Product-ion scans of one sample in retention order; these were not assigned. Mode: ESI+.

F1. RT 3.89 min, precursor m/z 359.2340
72.0817  100
70.0661  41
229.1212  30
86.0974  23
201.1256  22
132.1040  13
84.0456  12
102.0563  12
243.1367  11
55.0552  9
143.1197  8
197.1315  7
120.0824  7
245.1311  7
217.1363  6
247.1142  6
116.0721  5
189.1252  5

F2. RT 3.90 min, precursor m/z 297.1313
104.0542  100
56.0505  63
61.0116  34
120.0824  23
166.0884  9
297.1300  6
251.0581  6
123.0808  4
249.1271  4
251.1290  4
91.0550  3
272.2177  3
108.1482  3
248.8922  3
87.9971  3
100.8809  3
98.8711  3
74.0608  3

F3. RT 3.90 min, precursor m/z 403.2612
72.0817  100
86.0975  90
70.0660  19
231.1737  15
74.0611  15
157.1354  13
84.0455  13
173.0943  12
145.0992  12
143.1192  11
146.1196  11
233.1539  11
129.1041  10
55.0553  9
201.1263  9
132.1038  8
272.1651  8
173.1309  8

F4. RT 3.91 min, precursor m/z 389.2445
86.0975  100
173.1308  65
72.0818  52
201.1259  40
189.1256  35
159.1150  20
74.0610  11
60.0454  10
203.1415  10
128.1086  10
87.0564  9
70.0661  9
132.1039  8
219.1384  8
187.1098  7
89.0610  6
171.1159  6
143.1198  6

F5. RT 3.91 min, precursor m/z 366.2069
136.0776  100
207.1156  64
173.1307  44
72.0817  38
201.1261  25
235.1116  22
86.0976  15
74.0610  14
120.0826  11
128.1085  11
101.0723  11
56.0505  8
119.0507  6
55.0553  6
70.0660  6
91.0554  6
126.1221  5
166.0879  5

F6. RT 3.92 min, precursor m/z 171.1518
72.0454  100
171.1513  98
89.0721  91
83.0867  30
55.0553  22
148.9790  19
130.9683  9
89.9411  8
107.0869  6
100.1135  4
70.0270  3

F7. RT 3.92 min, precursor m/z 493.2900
493.2871  100
70.0661  54
155.1200  32
119.0507  30
265.0899  27
86.0976  23
120.0588  22
91.0553  20
279.1381  17
84.0819  17
98.0976  13
100.0771  12
251.0740  11
72.0818  11
112.1137  10
146.0383  10
145.0300  7
229.2048  7

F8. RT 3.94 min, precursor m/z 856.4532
70.0661  100
155.0836  58
284.1276  49
643.3373  30
127.0883  28
72.0817  24
86.0975  22
397.2128  14
256.1325  9
102.0564  8
84.0455  7
369.2171  7
186.1265  7
496.2830  7
197.1306  6
141.1040  4
610.3287  4
709.3924  4

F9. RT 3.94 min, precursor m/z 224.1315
224.1311  100
93.0712  74
165.0568  40
121.0665  22
79.0553  20
91.0554  17
58.0661  14
119.0504  8
60.0818  8
95.0504  5
200.9751  5
113.9653  4
155.9774  3
105.0461  3
77.0394  3
177.9588  3
53.0396  2
103.0556  2

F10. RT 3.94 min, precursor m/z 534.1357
178.0648  100
435.1335  67
146.0381  60
209.0474  56
177.0573  50
417.1230  46
241.0732  29
86.0975  28
163.0416  26
147.0458  24
70.0661  21
72.0817  17
179.0730  16
123.0456  14
199.0625  14
180.0440  14
166.0645  13
110.0727  11

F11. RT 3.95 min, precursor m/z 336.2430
72.0817  100
143.1199  46
120.0824  44
171.1151  34
166.0886  24
237.1513  13
159.0941  10
55.0553  8
237.1263  8
132.0827  8
170.0619  7
191.1204  5
319.1129  5
255.1627  5
130.0668  4
70.0660  4
100.0774  4
126.0847  3

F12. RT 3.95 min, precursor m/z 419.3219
71.0865  100
149.0254  82
57.0709  49
85.1023  47
72.0818  16
86.0975  14
233.1533  9
127.1501  8
159.1146  6
219.1366  6
70.0660  5
74.0611  5
337.0981  4
84.0820  4
200.1514  4
84.0456  4
72.8894  4

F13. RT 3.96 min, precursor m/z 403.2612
86.0975  100
72.0817  53
74.0611  31
215.1423  30
173.1315  29
187.1467  14
132.1038  14
189.1252  13
143.1201  13
201.1262  12
203.1419  11
233.1528  11
272.1629  10
70.0661  9
159.0786  8
142.1245  8
254.1528  8
171.1151  7

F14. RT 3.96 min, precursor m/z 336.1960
72.0817  100
143.1198  57
120.0824  36
171.1152  31
166.0887  21
55.0552  7
170.0622  6
237.1284  4
159.0943  4
56.0504  4
255.1615  3
237.1495  3
101.0606  3
319.1154  2
70.0660  2
97.0663  2
132.0829  2
279.3226  2

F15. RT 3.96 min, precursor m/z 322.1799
72.0818  100
129.1039  91
120.0825  59
166.0884  35
157.0994  25
55.0552  5
86.0974  4
102.0922  4
68.0286  3
99.0457  3
70.0660  3
163.9026  3
62.9049  3

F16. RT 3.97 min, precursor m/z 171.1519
72.0454  100
171.1513  95
89.0721  91
83.0866  28
55.0552  23
148.9791  15
89.9409  8
130.9682  8
72.0816  8
111.0457  7
111.0820  7
125.0974  6
123.0178  4
157.9956  4
133.8495  4
61.9049  3

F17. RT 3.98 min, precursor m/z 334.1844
104.0543  100
175.0926  84
203.0878  82
56.0505  62
130.0703  47
86.0976  45
61.0116  43
132.1036  40
127.0885  35
203.1417  33
158.0660  7
70.0659  6
75.0270  5
54.0553  5

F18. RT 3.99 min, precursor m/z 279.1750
86.0976  100
120.0825  25
149.0255  15
69.0709  9
219.0599  8
201.0492  6
279.1743  5
166.0885  5
204.0461  2

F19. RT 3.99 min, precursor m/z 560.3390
86.0975  100
72.0817  30
185.1671  22
213.1622  17
132.1038  16
102.0564  8
348.1795  7
330.1711  7
201.1254  7
60.0454  7
84.0453  6
342.2062  6
126.0567  6
70.0662  5
173.1314  4
84.0816  4
229.1217  3
359.1300  3

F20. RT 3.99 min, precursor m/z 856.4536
70.0661  100
155.0835  63
284.1278  45
643.3375  35
127.0882  26
72.0817  21
86.0975  20
397.2124  11
256.1321  9
102.0564  9
369.2183  8
186.1266  8
496.2835  6
197.1315  6
84.0455  6
141.1040  5
610.3262  4
185.1672  4

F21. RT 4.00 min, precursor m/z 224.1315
224.1311  100
93.0712  78
165.0568  40
121.0664  24
91.0555  22
79.0554  20
58.0661  16
60.0818  10
119.0508  8
95.0509  4
113.9651  4
155.9769  3
53.0395  3
200.9750  3
77.0394  2
103.0557  2
198.1109  2

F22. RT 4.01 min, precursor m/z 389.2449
86.0975  100
173.1306  48
189.1258  30
201.1260  24
164.0726  20
136.0774  15
182.0835  14
126.0931  11
60.0452  10
87.0565  7
83.0866  7
291.1732  4
314.2121  4
128.1085  4
55.0551  4
309.1835  3
70.0660  3
359.8300  3

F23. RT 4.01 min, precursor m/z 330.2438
72.0817  100
171.1515  30
199.1466  22
86.0975  8
55.0552  5
185.1672  3
231.1734  3
213.1624  2

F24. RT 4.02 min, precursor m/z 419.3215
71.0865  100
149.0253  85
85.1023  61
57.0709  56
86.0976  16
127.1499  8
70.0661  8
72.0817  8
121.0300  5
167.0365  5
159.0930  5
141.1043  4
84.0820  4
384.9423  4
83.9884  3
105.1385  3
142.0176  3

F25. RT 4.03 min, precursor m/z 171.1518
72.0454  100
171.1515  92
89.0721  91
83.0865  35
55.0552  25
148.9790  17
111.0818  11
72.0818  10
130.9677  8
89.9411  6
153.0929  6
107.0870  5
91.0549  5
79.0552  4
128.0434  4

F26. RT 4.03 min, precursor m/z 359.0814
86.0975  100
200.1419  58
359.0801  50
148.0538  49
228.1370  30
193.0157  28
329.0683  20
155.1202  20
165.0204  19
141.1043  17
147.0461  15
149.0620  13
69.0709  13
183.1152  11
195.0317  10
87.0563  10
130.0431  10
136.0538  8

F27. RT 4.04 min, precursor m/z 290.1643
169.0879  100
109.0662  46
227.1308  34
127.0772  31
101.0612  28
139.1135  28
121.1027  25
81.0709  23
273.1360  21
290.1631  20
111.0456  20
123.0819  19
123.1183  18
167.1087  17
102.0926  16
185.1198  16
79.0553  9
255.1242  8

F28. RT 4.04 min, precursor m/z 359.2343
86.0975  100
200.1419  60
148.0538  50
228.1373  35
193.0154  25
165.0204  24
155.1200  22
141.1040  19
329.0704  19
147.0461  14
130.0430  12
69.0706  12
183.1154  11
149.0615  11
87.0565  10
195.0318  10
136.0538  9
81.0345  8

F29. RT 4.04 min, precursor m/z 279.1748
86.0975  100
149.0253  17
219.0598  11
69.0708  11
120.0825  9
201.0487  7
279.1739  6
166.0884  5
124.0886  4
204.0468  3
108.0459  3
92.0506  2

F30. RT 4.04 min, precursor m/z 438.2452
147.0459  100
204.1046  48
438.2443  35
292.2057  28
72.0817  27
119.0508  19
91.0553  6
275.1793  6
203.1205  5
120.0824  5
70.0660  5
274.1949  4
221.1313  4
86.0974  3
112.1136  2
84.0820  2

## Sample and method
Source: Mus musculus
Acquired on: Q Exactive
Project: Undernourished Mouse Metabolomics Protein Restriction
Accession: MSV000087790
